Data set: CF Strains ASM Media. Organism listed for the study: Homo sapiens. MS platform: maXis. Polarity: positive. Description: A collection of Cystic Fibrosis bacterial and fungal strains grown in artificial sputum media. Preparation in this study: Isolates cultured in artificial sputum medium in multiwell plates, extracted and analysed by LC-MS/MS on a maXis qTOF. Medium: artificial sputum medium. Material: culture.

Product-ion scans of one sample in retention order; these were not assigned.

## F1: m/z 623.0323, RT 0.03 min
{"peaks": [[623.0321,100],[540.0048,70],[477.9883,31],[558.0148,31],[475.9916,19],[351.9624,17],[455.9858,14],[393.9686,14],[415.9720,14],[413.9798,11],[291.9366,11],[478.9951,8],[331.9518,8],[290.9230,8],[541.0063,8],[289.9390,7],[285.9524,7],[353.9490,7],[352.9401,7],[287.9494,6],[391.9714,6],[456.9930,6],[332.9373,5],[206.9663,5],[435.9776,5],[560.0229,5],[602.0168,5],[330.2767,5]]}

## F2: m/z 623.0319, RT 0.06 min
{"peaks": [[540.0058,100],[623.0309,88],[477.9873,41],[475.9937,39],[558.0137,38],[413.9706,24],[415.9761,23],[541.0085,22],[455.9845,21],[393.9718,17],[269.9371,13],[331.9558,11],[560.0295,9],[351.9572,8],[353.9677,8],[292.9203,8],[457.9858,7],[287.9542,7],[190.9715,6],[373.9638,6],[274.9273,6],[289.9412,6],[602.0212,6],[424.0772,6],[494.0045,6],[291.9330,6],[591.9979,6],[414.9556,6]]}

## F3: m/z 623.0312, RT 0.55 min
{"peaks": [[623.0306,100],[540.0064,91],[477.9882,36],[455.9854,33],[558.0168,32],[331.9579,28],[393.9692,26],[475.9915,22],[413.9818,20],[415.9735,19],[290.9288,15],[289.9376,14],[457.9794,12],[478.9867,12],[541.0028,12],[269.9386,12],[329.9595,11],[333.9497,9],[416.9669,8],[309.9503,8],[352.9464,8],[332.9597,8],[285.9507,7],[351.9570,7],[311.9432,7],[378.8563,6],[248.9808,6],[336.9485,6]]}

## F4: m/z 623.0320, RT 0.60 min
{"peaks": [[623.0331,100],[540.0067,94],[477.9882,53],[413.9726,37],[475.9915,30],[558.0157,27],[455.9888,27],[393.9724,15],[331.9530,15],[354.9468,14],[541.0101,13],[125.9900,13],[457.9909,10],[291.9455,10],[311.9639,9],[248.9811,9],[188.9615,9],[351.9637,9],[415.9729,8],[310.9948,8],[191.9513,8],[309.9487,7],[373.9643,7],[602.0137,7],[287.9493,7],[279.7342,7],[290.0027,7],[353.9544,7]]}

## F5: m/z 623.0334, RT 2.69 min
{"peaks": [[623.0323,100],[540.0083,82],[477.9886,41],[393.9688,33],[558.0138,31],[415.9765,30],[475.9926,21],[455.9874,19],[457.9773,13],[351.9617,12],[331.9501,12],[290.0042,10],[620.1812,10],[373.9538,10],[478.9803,10],[395.9755,9],[204.9771,9],[349.9652,8],[289.9382,8],[331.9845,7],[249.9042,7],[496.0088,7],[541.0132,7],[275.7887,7],[290.9257,6],[331.1591,6],[559.0215,6],[285.9561,6]]}

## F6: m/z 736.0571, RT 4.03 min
{"peaks": [[644.0089,100],[645.0101,38],[213.1265,19],[115.0333,10],[733.4036,9],[456.9580,9],[643.5049,8],[544.8846,8],[214.1312,7],[223.1220,7],[553.7069,7],[621.0427,7],[280.2001,7],[589.9210,7],[655.2317,7],[417.7403,7],[541.0909,7],[672.2136,7],[697.3428,7],[713.2383,6],[413.1820,6],[624.3860,6],[642.9957,6],[645.7256,6],[287.1304,6],[599.7434,6],[680.8897,6],[641.7362,6]]}

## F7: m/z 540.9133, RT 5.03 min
{"peaks": [[354.9437,100],[352.9469,85],[381.0309,74],[379.0340,69],[380.0344,40],[540.9147,38],[153.0006,36],[210.0662,33],[202.9496,15],[353.9444,14],[355.9439,14],[382.0332,14],[538.9137,13],[459.9459,12],[182.0703,9],[154.0026,9],[457.9497,9],[300.1139,9],[200.9522,8],[185.1284,7],[340.7745,7],[444.9322,7],[184.9607,7],[217.0326,7],[290.9732,7],[201.0693,7],[428.9306,7],[151.0223,6]]}

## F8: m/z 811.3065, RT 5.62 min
{"peaks": [[425.1351,100],[426.1400,70],[427.1448,14],[149.0064,13],[185.0365,12],[249.1508,12],[731.0541,12],[500.8846,11],[729.9258,11],[539.2065,10],[431.8135,10],[181.0829,10],[425.2213,9],[667.0189,9],[451.1720,9],[475.0535,9],[410.1516,9],[295.1523,8],[448.8906,8],[398.4464,8],[428.1449,8],[684.9243,8],[191.0745,8],[276.1158,8],[699.0507,8],[608.0094,7],[194.0786,7],[424.8566,7]]}

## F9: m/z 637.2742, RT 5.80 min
{"peaks": [[311.2568,100],[135.1118,18],[312.2636,16],[453.1786,16],[237.2273,14],[416.9684,14],[81.0680,14],[122.1124,13],[219.2079,13],[470.9329,13],[204.8840,12],[155.0799,12],[95.0848,11],[137.1249,10],[258.1095,10],[305.1355,10],[381.0694,10],[154.9487,10],[177.1611,10],[238.2188,10],[136.8806,10],[419.2286,10],[173.1284,10],[345.8794,10],[562.7355,10],[555.2532,9],[158.0848,8],[370.9013,8]]}

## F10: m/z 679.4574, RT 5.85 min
{"peaks": [[679.4591,100],[622.0395,14],[199.9715,11],[393.1034,11],[395.0094,11],[649.0844,10],[177.1400,10],[428.9841,10],[364.3573,10],[117.0907,9],[334.0486,9],[446.0393,9],[194.0730,9],[453.1796,9],[172.9818,9],[298.2029,9],[156.0345,8],[194.9879,8],[529.0668,8],[371.0049,8],[467.1488,8],[190.8739,8],[498.8177,8],[677.4305,8],[570.0117,8],[116.9230,8],[499.8971,8],[582.7635,8]]}

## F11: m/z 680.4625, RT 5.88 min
{"peaks": [[680.4613,100],[622.0271,53],[437.1972,45],[609.0929,33],[119.0911,33],[457.1408,31],[160.9042,30],[464.6775,30],[200.8918,28],[543.2853,28],[270.9443,28],[589.5304,28],[284.0869,27],[623.0411,27],[130.9937,26],[162.0713,25],[431.0495,25],[440.1228,25],[454.1790,25],[319.3043,24],[284.8279,24],[563.0095,24],[645.1352,24],[535.2117,23],[585.1416,23],[617.0566,23],[453.1781,22],[284.1439,22]]}

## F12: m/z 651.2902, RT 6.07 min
{"peaks": [[325.2733,100],[326.2761,49],[437.1880,26],[159.9827,14],[112.1176,10],[111.0781,10],[514.2076,10],[107.0816,9],[438.1956,9],[235.1699,8],[408.2554,8],[229.0433,8],[177.8393,8],[184.0643,8],[499.9774,8],[196.1779,7],[457.9021,7],[206.9667,7],[359.1249,7],[458.7617,7],[155.0058,7],[234.9809,7],[177.1693,7],[319.3897,7],[401.0656,7],[467.0160,7],[115.0753,6],[149.1277,6]]}

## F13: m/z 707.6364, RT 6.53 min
{"peaks": [[365.3114,100],[366.3156,34],[184.0725,12],[363.2948,11],[425.2658,8],[424.9093,7],[151.0034,7],[301.0552,6],[363.2499,6],[83.0162,6],[367.3222,6],[371.1675,6],[467.2130,5],[618.2516,5],[367.3291,5],[368.3140,5],[367.1513,5],[185.0729,5],[622.0089,5],[365.3785,5],[634.2246,5],[240.1001,5],[469.0624,5],[489.1461,5],[552.2126,5],[215.0193,4],[313.2834,4],[644.0097,4]]}

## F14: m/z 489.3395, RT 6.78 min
{"peaks": [[489.3400,100],[261.7278,15],[315.2958,15],[254.0917,13],[227.1427,12],[136.1188,11],[400.2535,11],[411.2851,11],[277.2133,11],[308.7297,11],[487.2884,10],[131.0005,10],[468.2794,10],[279.1795,10],[413.0083,10],[184.0654,9],[298.8554,9],[415.2940,9],[354.2964,9],[380.2046,9],[419.1758,8],[419.2328,7],[324.9018,7],[375.9258,7],[241.0499,6],[403.1620,6],[356.0309,5],[487.3893,5]]}

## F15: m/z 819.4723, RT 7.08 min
{"peaks": [[421.2313,100],[184.0718,62],[422.2387,25],[185.0748,14],[762.5428,13],[227.1996,12],[475.2003,12],[365.1278,10],[197.0809,9],[321.1416,9],[322.1486,9],[423.2339,9],[186.0816,8],[233.1589,8],[282.8383,8],[265.2546,8],[293.2051,8],[639.2698,7],[676.6170,7],[357.1871,7],[363.1439,7],[465.2344,7],[184.1747,7],[817.3494,7],[279.1894,7],[562.3866,7],[489.2166,6],[195.1017,6]]}

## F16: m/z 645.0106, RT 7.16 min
{"peaks": [[341.1856,100],[133.0792,88],[153.0370,88],[298.8589,88],[383.3080,88],[557.0209,86],[507.9024,85],[475.7813,84],[558.3635,84],[286.9890,82],[453.1372,77],[179.0262,75],[174.9535,73],[393.2887,73],[221.1341,71],[287.8619,70],[626.4444,68],[517.1459,67],[643.1926,67],[253.1483,66],[531.9055,66],[628.2966,66],[546.9517,64],[184.0750,63],[462.2295,60],[364.8469,59],[556.9364,59],[627.4150,58]]}

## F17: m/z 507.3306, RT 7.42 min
{"peaks": [[507.3267,100],[421.2141,11],[127.0307,10],[341.3140,9],[260.7156,9],[462.2976,9],[225.1248,9],[171.0809,9],[219.1402,8],[173.1255,8],[171.1199,7],[339.7989,7],[418.3133,7],[288.0641,6],[259.1200,6],[302.1289,6],[353.1411,6],[140.0760,6],[111.0403,6],[462.2677,6],[504.3557,6],[291.2274,6],[383.9463,6],[385.1743,6],[462.3575,5],[277.1107,5],[337.1912,5],[387.1822,5]]}

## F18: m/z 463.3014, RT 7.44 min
{"peaks": [[463.3035,100],[184.0749,14],[377.1937,14],[171.0550,13],[203.0670,13],[337.1584,12],[98.0324,12],[357.2209,11],[331.2495,11],[188.9561,11],[87.9750,10],[461.2768,10],[250.9234,10],[315.1828,10],[180.0916,9],[195.0628,9],[408.9904,9],[110.0955,9],[112.1070,9],[326.2791,9],[405.4603,9],[207.0980,8],[199.0140,8],[345.2328,8],[186.1900,8],[312.7489,7],[422.4217,6],[391.9926,6]]}

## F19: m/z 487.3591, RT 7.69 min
{"peaks": [[487.3606,100],[109.1008,21],[238.0318,19],[251.1251,16],[228.9680,15],[215.1245,15],[246.1413,15],[274.1769,15],[304.9205,15],[254.8211,14],[138.0530,13],[294.2683,13],[159.0737,12],[468.2968,11],[186.0573,11],[340.3271,11],[285.1903,10],[250.1746,10],[372.1699,10],[426.2876,10],[296.0374,10],[393.1626,9],[176.9893,8],[315.1901,8],[231.2084,8],[485.3597,8],[343.1935,7],[300.9003,7]]}

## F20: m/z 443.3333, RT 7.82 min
{"peaks": [[443.3328,100],[283.2637,14],[340.3209,13],[441.4118,11],[171.0159,9],[213.0098,8],[147.1194,7],[160.1031,7],[343.1305,7],[441.5079,7],[284.2743,7],[102.0867,7],[202.1021,7],[145.0818,6],[330.2407,6],[341.3290,6],[86.0907,6],[279.8639,6],[372.3689,6],[149.0134,5],[258.8188,5],[257.2414,5],[399.7881,5],[301.3000,5],[184.9767,4],[300.2864,4],[334.1936,4],[399.2437,4]]}

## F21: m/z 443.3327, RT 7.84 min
{"peaks": [[443.3346,100],[399.2360,12],[283.2620,10],[353.1934,9],[341.3350,8],[306.0078,7],[137.0923,7],[138.9630,7],[300.2901,7],[102.0942,7],[277.7431,7],[160.9899,6],[228.9378,6],[399.2956,5],[203.9575,5],[301.2868,5],[358.2022,5],[424.8971,5],[315.1969,5],[441.3828,5],[240.2697,4],[250.9076,4],[142.9468,4],[152.1260,4],[297.2321,4],[340.3267,4],[385.1470,4],[429.1075,4]]}

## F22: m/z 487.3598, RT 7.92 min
{"peaks": [[487.3604,100],[430.2815,9],[156.1362,9],[379.0616,9],[242.2889,9],[319.0695,9],[426.2172,9],[228.2430,8],[213.0619,8],[164.9255,8],[343.2188,8],[424.7328,8],[305.1284,7],[444.8724,7],[203.0556,7],[303.1212,7],[448.3508,7],[371.1654,7],[464.1242,6],[396.3098,6],[313.9345,6],[415.3463,5],[322.9659,5],[410.9623,5],[485.3590,5],[368.3405,5],[437.2992,4]]}

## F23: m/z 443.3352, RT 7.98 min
{"peaks": [[443.3322,100],[340.3285,14],[245.0943,13],[365.2038,13],[111.0445,12],[430.6819,12],[378.1916,10],[385.1704,10],[381.3721,10],[109.0986,10],[131.0232,9],[345.2401,9],[243.1717,9],[326.9653,9],[204.0569,8],[385.2640,8],[315.2639,8],[410.3261,8],[338.2543,7],[283.2630,7],[266.2851,7],[425.3315,7],[158.0523,7],[438.2478,6],[441.2826,6],[309.2677,6]]}

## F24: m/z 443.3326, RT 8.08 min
{"peaks": [[443.3333,100],[155.1072,13],[270.9211,13],[182.1006,12],[441.1991,11],[385.2757,10],[322.8625,10],[325.1741,9],[245.2282,9],[87.0415,8],[129.0894,8],[250.0110,6]]}

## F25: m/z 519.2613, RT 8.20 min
{"peaks": [[519.2640,100],[307.1115,22],[364.1831,20],[352.3351,19],[461.2518,15],[365.1625,15],[363.1887,14],[463.2520,13],[184.0725,13],[279.1267,13],[430.2083,13],[253.1012,13],[138.0461,12],[436.2076,12],[124.1109,12],[251.0434,12],[481.3001,12],[367.2167,12],[382.3399,11],[381.2873,10],[419.2252,10],[74.0529,9],[256.8244,9],[513.5679,9],[517.3816,9],[176.7911,9],[421.2464,9],[475.1706,9]]}

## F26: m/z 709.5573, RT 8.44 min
{"peaks": [[353.2656,100],[379.2805,94],[354.2681,42],[184.0693,30],[185.0716,26],[353.3123,17],[571.4634,15],[333.2753,13],[355.2589,12],[380.2832,12],[549.4791,12],[211.2035,12],[378.3001,12],[229.0011,11],[351.2499,11],[186.0735,11],[387.3233,10],[309.8625,10],[356.2840,10],[121.0953,10],[379.3695,10],[427.2567,10],[442.2146,10],[566.4904,10],[473.1618,10],[565.6114,9],[567.5182,9],[124.9969,9]]}

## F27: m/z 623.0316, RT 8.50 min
{"peaks": [[623.0305,100],[540.0064,66],[477.9803,46],[413.9764,26],[475.9931,25],[455.9909,18],[415.9739,17],[264.2699,17],[393.9688,16],[540.0770,13],[331.9676,13],[558.0152,13],[274.9383,12],[291.9380,12],[559.0162,12],[265.3001,11],[181.1550,11],[456.9890,10],[311.9496,10],[497.9923,10],[367.1326,10],[517.9691,10],[201.1285,10],[339.7735,10],[283.9060,9],[351.9571,9],[255.1798,9],[353.9561,9]]}

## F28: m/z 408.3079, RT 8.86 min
{"peaks": [[184.0698,100],[264.2698,81],[182.0859,71],[250.1776,63],[265.2668,56],[229.0641,49],[266.1675,49],[55.0602,44],[150.0807,41],[343.3037,39],[108.0463,36],[178.1145,35],[254.1487,35],[130.0602,33],[190.1549,33],[302.1877,33],[237.1370,32],[164.1097,32],[205.0548,31],[310.3104,31],[338.0387,31],[177.0236,29],[237.1676,29],[311.1093,29],[203.0161,29],[253.9776,29],[172.0730,26],[195.0933,26]]}

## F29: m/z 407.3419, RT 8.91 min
{"peaks": [[407.3417,100],[184.0722,35],[250.1806,12],[264.2686,11],[187.1134,9],[221.1768,9],[405.3332,9],[178.1215,8],[267.1793,8],[86.0926,8],[100.9671,8],[393.1859,8],[127.0176,7],[333.2677,7],[94.0255,7],[266.1760,7],[278.2037,7],[265.2740,6],[235.0964,6],[203.1888,6],[128.1223,6],[184.1828,6],[273.1440,5],[279.2159,5],[335.2957,5],[193.1352,5],[209.0823,5],[209.1858,5]]}

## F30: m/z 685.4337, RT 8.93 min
{"peaks": [[685.4301,100],[545.4165,11],[608.3905,9],[117.0927,9],[188.1016,8],[184.0726,8],[675.7893,8],[150.0830,8],[680.7697,8],[316.1679,7],[298.8963,7],[387.8315,7],[409.1749,7],[271.1533,7],[353.2858,7],[206.1406,7],[419.3178,6],[500.1942,6],[522.4433,6],[301.2115,6],[335.2191,6],[622.2415,6],[123.0388,6],[125.0914,6],[174.0735,6],[430.2485,6],[553.3320,6],[240.1431,6]]}

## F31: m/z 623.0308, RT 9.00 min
{"peaks": [[540.0042,100],[623.0329,80],[264.2679,41],[455.9848,33],[477.9874,27],[558.0144,23],[541.0058,21],[349.9765,18],[478.9935,18],[332.9324,16],[334.9402,16],[373.9573,15],[393.9628,15],[413.9792,14],[457.9797,14],[351.9629,13],[333.9508,12],[485.4468,12],[290.0143,12],[415.9738,12],[400.2692,11],[292.9445,11],[118.0930,10],[565.8472,10],[353.9532,10],[265.2745,10],[354.9380,10],[185.0687,10]]}

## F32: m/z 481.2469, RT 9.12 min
{"peaks": [[481.2453,100],[326.3043,18],[333.2242,13],[171.1096,12],[426.2011,12],[187.0564,12],[253.1862,12],[348.1457,12],[420.2102,12],[440.2810,12],[82.9420,11],[235.0417,11],[365.1734,11],[210.0320,11],[170.0296,10],[478.3586,10],[291.1494,10],[275.0826,9],[334.3356,9],[289.1077,8],[225.1279,8],[425.1888,8],[137.0551,8],[479.2085,8],[309.2538,8],[184.8903,7],[215.1360,7],[400.9936,7]]}

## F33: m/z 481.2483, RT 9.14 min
{"peaks": [[481.2453,100],[425.1832,26],[426.1917,18],[109.1008,17],[110.1018,15],[299.1443,14],[256.2671,14],[292.0764,13],[442.3066,13],[173.0184,13],[204.9667,13],[181.0320,12],[223.2024,12],[142.9303,12],[194.1561,12],[275.0842,11],[309.1142,11],[479.5222,11],[129.0670,10],[172.1019,10],[256.1239,10],[282.2738,9],[326.2973,9],[461.3796,9],[276.0827,9],[343.1457,9],[293.0851,8],[431.8795,8]]}

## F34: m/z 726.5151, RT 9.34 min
{"peaks": [[685.4395,100],[175.1335,65],[726.5108,37],[686.4369,34],[244.1608,33],[233.1747,30],[117.0896,28],[184.0708,27],[87.0415,27],[687.4323,21],[273.1802,21],[724.4231,21],[292.2204,20],[722.5964,20],[302.2020,19],[120.9640,17],[331.2097,17],[664.4471,16],[206.1379,16],[291.2274,16],[186.1262,15],[245.1721,15],[302.7062,15],[477.3303,15],[341.3029,14],[723.6683,14],[377.2412,13],[590.5681,13]]}

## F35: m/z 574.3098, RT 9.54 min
{"peaks": [[537.3082,100],[403.2021,63],[347.1420,53],[116.0152,35],[459.2666,32],[543.2604,30],[445.1964,19],[516.3371,19],[544.2667,17],[403.2459,17],[147.1195,16],[487.2035,16],[518.3129,16],[515.3082,16],[515.3497,15],[243.1408,14],[255.0337,14],[295.0701,14],[121.0996,14],[572.1447,14],[572.5964,14],[474.2996,14],[142.9395,13],[291.0764,13],[329.1581,13],[461.2726,13],[545.2514,13],[100.0166,13]]}

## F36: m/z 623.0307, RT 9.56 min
{"peaks": [[623.0319,100],[540.0092,81],[264.2659,48],[477.9893,33],[455.9799,32],[393.9732,28],[415.9691,26],[541.0143,22],[290.9310,21],[265.2655,21],[558.0147,20],[475.9917,18],[351.9685,18],[413.9720,16],[602.0165,16],[620.9190,15],[456.0127,14],[270.0018,14],[287.9463,13],[605.5900,13],[316.9571,12],[111.0864,12],[358.3114,11],[331.9463,11],[267.9439,11],[184.0750,11],[531.3555,11],[330.9543,10]]}

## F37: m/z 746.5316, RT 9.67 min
{"peaks": [[605.5499,100],[175.1323,84],[603.5358,84],[184.0722,70],[604.5406,68],[606.5522,48],[117.0883,29],[233.1705,27],[604.6121,25],[487.3193,22],[234.1740,20],[99.0784,19],[215.1461,19],[176.1335,17],[179.2178,17],[291.2180,17],[131.0299,17],[448.2799,16],[521.3679,16],[607.5535,16],[224.1627,16],[664.1722,16],[146.1115,16],[118.1234,15],[197.1173,15],[621.4295,15],[525.4199,15],[186.1245,15]]}

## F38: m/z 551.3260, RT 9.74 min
{"peaks": [[551.3245,100],[264.2697,43],[252.2679,13],[250.2532,11],[265.2677,11],[282.2838,10],[121.0931,8],[549.2181,7],[393.2296,7],[133.0975,7],[201.1652,7],[393.3084,7],[253.2401,6],[543.0488,6],[289.1923,6],[267.1137,6],[265.1706,6],[190.0782,6],[548.5288,6],[368.3829,6],[283.2785,6],[455.3785,6],[509.2787,6],[181.1060,6],[549.4464,6],[239.9124,5],[395.3058,5],[240.9512,5]]}

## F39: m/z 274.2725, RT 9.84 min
{"peaks": [[175.0603,100],[188.0686,33],[147.0678,25],[146.0557,24],[202.0854,23],[132.0423,14],[186.0553,12],[202.0598,12],[161.0444,11],[187.0587,11],[214.0876,11],[174.0317,11],[230.1093,10],[174.0577,10],[189.0928,10],[200.0979,10],[176.1070,9],[190.0864,9],[117.0541,9],[160.0378,9],[184.0722,8],[129.0510,8],[148.0734,8],[197.0111,7],[118.0585,7],[162.0560,7],[188.9370,7],[133.0539,6]]}

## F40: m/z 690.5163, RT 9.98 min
{"peaks": [[549.4870,100],[240.2413,65],[690.5258,62],[239.2430,56],[552.5123,52],[688.6562,51],[153.1305,49],[124.0864,45],[164.0818,45],[161.0833,44],[109.0987,44],[339.0594,44],[87.0415,43],[544.5184,43],[280.2535,42],[391.2690,42],[313.2661,40],[591.3466,40],[688.6199,40],[138.1418,39],[211.2006,39],[353.2272,39],[282.2759,38],[492.5377,38],[538.5971,38],[191.1321,37],[201.0693,37],[435.2927,36]]}

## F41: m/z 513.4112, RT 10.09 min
{"peaks": [[513.4125,100],[256.2608,28],[318.7928,20],[257.2670,15],[280.8726,14],[205.1060,14],[274.8617,12],[278.1474,12],[425.1511,12],[166.1636,12],[403.2217,12],[99.0388,12],[336.8033,12],[191.1980,11],[403.3734,11],[177.1426,11],[319.7909,10],[498.4756,10],[202.0824,10],[272.2840,10],[501.1376,10],[209.1226,10],[301.8283,10],[343.8269,10],[511.3845,10],[197.0697,9],[324.3322,9],[183.1187,9]]}

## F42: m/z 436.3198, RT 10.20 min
{"peaks": [[436.3193,100],[228.9979,13],[207.1037,13],[113.1068,11],[80.9678,9],[179.9982,9],[122.0728,8],[339.2860,8],[83.0851,8],[214.9785,8],[337.3372,7],[160.0755,7],[184.8930,7],[149.0231,7],[381.2516,7],[420.2997,6],[137.0899,6],[434.3281,6],[133.0837,6],[269.0951,6],[167.0796,6],[380.2277,6],[433.3526,6],[281.0958,5],[393.1898,5],[321.1431,5],[211.9869,5],[251.0650,4]]}

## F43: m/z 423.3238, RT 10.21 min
{"peaks": [[423.3251,100],[407.2915,21],[408.2950,21],[110.0940,15],[132.0994,14],[178.1600,14],[406.3933,14],[191.0248,13],[156.0984,13],[254.1739,13],[108.0856,13],[148.0758,13],[343.4178,12],[421.3517,12],[140.9525,12],[138.0833,12],[340.1067,11],[184.0721,11],[191.1430,11],[265.0959,10],[272.1560,10],[365.3024,10],[156.1164,10],[256.1423,10],[271.1240,10],[395.7324,9],[353.2119,8],[421.2375,8]]}

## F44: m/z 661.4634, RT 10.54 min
{"peaks": [[661.4611,100],[489.3585,21],[467.3773,18],[490.3652,17],[551.3253,16],[264.2668,15],[406.2196,14],[523.4708,13],[173.1490,12],[570.4576,11],[265.0215,10],[657.5285,10],[137.9735,10],[541.3035,10],[290.1937,10],[433.3014,10],[313.2729,9],[489.0011,9],[540.5453,9],[241.2011,9],[429.2475,9],[647.6415,9],[659.7937,9],[291.2274,9],[659.4561,9],[312.1761,9],[235.1270,9],[439.2096,8]]}

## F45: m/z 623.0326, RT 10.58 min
{"peaks": [[623.0298,100],[540.0092,81],[477.9903,59],[558.0153,34],[475.9932,30],[264.2654,29],[413.9745,16],[541.0068,15],[455.9893,14],[393.9691,14],[282.2792,13],[182.9683,11],[478.9856,11],[265.2744,11],[328.3258,10],[620.3614,10],[270.0225,10],[223.0896,9],[289.0033,9],[143.9994,9],[235.1273,8],[415.9678,8],[250.2471,8],[619.4394,8],[135.0750,8],[596.3412,8],[208.9582,8],[415.2094,8]]}

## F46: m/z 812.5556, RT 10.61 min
{"peaks": [[200.1183,100],[87.0432,50],[258.1581,42],[203.1272,42],[229.1414,41],[117.0901,27],[573.3524,24],[316.1995,22],[284.7015,20],[206.1460,18],[195.1543,18],[673.6002,18],[235.1530,17],[809.6306,16],[644.5311,16],[417.2369,16],[812.5673,16],[287.1777,15],[545.3901,15],[175.1316,14],[316.6964,14],[319.2071,14],[325.2025,14],[265.2706,14],[145.0877,13],[346.2379,13],[603.4290,13],[377.2750,13]]}

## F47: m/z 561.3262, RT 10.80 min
{"peaks": [[559.3793,100],[559.5179,100],[561.3263,77],[310.3107,53],[282.2808,25],[457.2949,23],[469.3179,22],[499.4362,19],[468.2075,18],[111.0448,18],[282.3178,16],[528.3184,15],[227.2032,15],[307.2687,15],[515.3184,15],[310.3638,14],[433.2985,14],[461.3677,14],[243.8486,14],[327.3314,13],[559.2717,13],[357.1693,13],[299.3081,13],[311.2944,13],[558.4963,13],[410.0253,12],[281.3100,12],[156.9426,12]]}

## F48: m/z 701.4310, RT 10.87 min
{"peaks": [[701.4302,100],[184.0710,69],[264.2669,62],[563.5071,22],[698.9512,13],[520.5005,11],[502.4949,11],[699.5378,10],[177.1191,10],[581.3640,10],[99.0804,9],[568.4047,9],[228.1478,9],[115.0712,9],[675.4429,9],[129.9380,9],[582.5676,9],[87.0453,9],[183.8245,9],[284.3017,8],[215.1684,8],[263.1806,8],[503.5266,8],[256.2705,8],[521.5091,8],[563.4252,8],[265.2696,7],[269.1674,7]]}

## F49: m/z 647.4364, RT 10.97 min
{"peaks": [[264.2682,100],[647.4351,38],[282.2776,28],[262.2510,23],[252.2654,20],[265.2737,17],[283.2901,16],[250.9076,14],[294.2068,13],[352.2265,13],[264.3088,13],[280.2650,12],[603.7567,12],[588.5349,12],[153.1255,12],[263.2493,12],[645.4631,12],[512.1266,11],[555.2346,11],[250.2531,11],[253.2716,11],[367.3797,11],[537.2644,11],[644.6048,11],[267.1325,11],[281.2892,11],[359.2451,11],[598.6049,11]]}

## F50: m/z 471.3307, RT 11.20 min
{"peaks": [[471.3283,100],[184.1672,15],[82.0755,15],[251.0375,14],[431.7482,13],[249.2015,12],[133.0956,12],[352.8247,11],[283.2706,10],[336.7982,9],[469.3890,9],[303.9639,8],[376.4435,8]]}

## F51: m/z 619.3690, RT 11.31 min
{"peaks": [[619.3721,100],[540.0052,90],[262.2473,54],[558.0259,43],[264.2648,41],[617.5868,39],[477.9912,37],[476.0243,34],[455.9797,32],[110.1080,30],[333.9506,27],[573.3712,27],[449.3369,24],[501.0356,24],[455.2089,23],[295.0600,22],[593.9985,22],[340.3561,22],[333.2135,21],[280.2568,21],[186.9586,21],[541.0181,20],[139.1108,20],[338.2728,20],[220.8298,19],[353.9582,19],[556.5284,19],[339.3266,19]]}
